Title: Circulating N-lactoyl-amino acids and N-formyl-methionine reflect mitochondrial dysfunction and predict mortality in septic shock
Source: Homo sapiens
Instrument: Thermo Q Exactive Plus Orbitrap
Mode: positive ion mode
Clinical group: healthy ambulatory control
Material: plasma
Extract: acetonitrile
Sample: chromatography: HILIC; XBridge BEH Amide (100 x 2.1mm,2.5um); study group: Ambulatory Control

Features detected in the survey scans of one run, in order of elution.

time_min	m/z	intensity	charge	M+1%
14.45	758.569	3.7e4	-	-
14.45	198.185	3.6e4	-	-
14.47	297.022	4.2e4	-	-
14.47	172.169	3.3e4	-	-
14.49	122.096	6.6e5	1	8
14.49	142.123	1.0e5	-	-
14.49	258.279	9.0e4	-	-
14.49	278.903	5.6e4	-	-
14.51	339.038	1.2e5	-	-
14.51	242.973	3.5e4	-	-
14.54	331.045	1.7e5	1	11
14.54	156.138	4.4e4	-	-
14.54	311.163	2.9e4	-	-
14.56	274.274	8.2e4	-	-
14.56	111.092	6.7e4	-	-
14.58	246.243	1.8e5	1	17
14.58	353.027	6.7e4	-	-
14.58	218.936	3.6e4	-	-
14.60	315.067	9.6e4	-	-
14.60	302.939	4.0e4	-	-
14.62	430.161	9.3e4	1	23
14.62	218.211	4.5e4	-	-
14.64	139.123	7.2e4	-	-
14.64	337.049	5.1e4	-	-
14.64	361.019	4.6e4	-	-
14.67	216.099	3.7e4	-	-
14.69	304.300	1.7e5	1	24
14.69	346.310	7.9e4	1	24
14.71	348.326	9.3e4	1	26
14.71	219.174	3.5e4	-	-
14.73	242.284	3.8e4	-	-
14.75	230.248	3.3e5	1	16
14.75	317.056	3.0e5	1	11
14.75	281.048	1.5e5	-	-
14.75	224.095	9.6e4	-	-
14.75	396.916	8.6e4	1	26
14.75	400.887	6.0e4	-	-
14.75	270.279	4.6e4	-	-
14.75	304.899	4.5e4	-	-
14.75	332.331	3.7e4	-	-
14.78	359.124	2.2e5	1	16
14.78	289.071	9.3e4	-	-
14.78	355.011	3.5e4	-	-
14.80	202.216	1.3e5	-	-
14.80	266.106	6.8e4	-	-
14.80	275.094	5.9e4	-	-
14.80	272.295	3.8e4	-	-
14.80	290.105	3.4e4	-	-
14.82	391.960	7.6e4	1	25
14.82	174.185	3.3e4	-	-
14.82	205.170	3.2e4	-	-
14.86	360.985	6.4e4	-	-
14.86	310.132	5.1e4	-	-
14.86	303.087	2.9e4	-	-
14.88	337.142	1.8e5	1	15
14.88	330.098	5.6e4	-	-
14.88	375.098	4.5e4	-	-
14.88	346.131	4.3e4	-	-
14.88	312.155	4.2e4	-	-
14.88	190.957	2.8e4	-	-
14.91	243.134	7.6e4	-	-
14.91	302.982	3.5e4	-	-
14.91	188.958	3.1e4	-	-
14.93	191.154	1.3e5	1	13
14.93	386.124	9.3e4	1	19
14.95	165.139	7.4e4	-	-
14.95	408.180	5.0e4	-	-
14.95	308.116	3.0e4	-	-
14.97	75.055	5.1e5	-	-
14.97	322.910	7.6e4	-	-
14.97	288.087	6.9e4	-	-
14.97	364.142	6.0e4	-	-
14.97	89.079	5.8e4	-	-
14.97	278.106	4.7e4	-	-
14.99	265.116	5.8e4	-	-
14.99	324.147	3.7e4	-	-
15.02	118.123	4.7e5	-	-
15.02	177.139	1.7e5	1	12
15.02	185.165	3.7e4	-	-
15.04	120.081	2.4e5	1	9
15.04	146.980	7.8e4	-	-
15.06	100.112	4.3e5	-	-
15.06	74.096	4.1e5	-	-
15.06	137.107	2.6e5	1	8
15.06	518.900	4.2e4	-	-
15.06	382.877	3.7e4	-	-
15.06	346.946	3.6e4	-	-
15.06	248.095	3.0e4	-	-
15.08	144.982	1.7e5	-	-
15.13	136.112	4.0e4	-	-
15.15	338.884	3.1e4	-	-
15.17	513.945	4.4e4	-	-
15.21	705.582	3.0e4	1	43
15.21	123.092	2.8e4	-	-
15.24	700.627	7.5e4	1	49
15.35	122.081	5.4e5	-	-
15.35	114.091	5.3e5	-	-
15.41	118.123	4.8e5	-	-
15.41	101.115	3.1e4	-	-
15.46	82.048	6.9e5	-	-
15.46	115.086	5.5e5	-	-
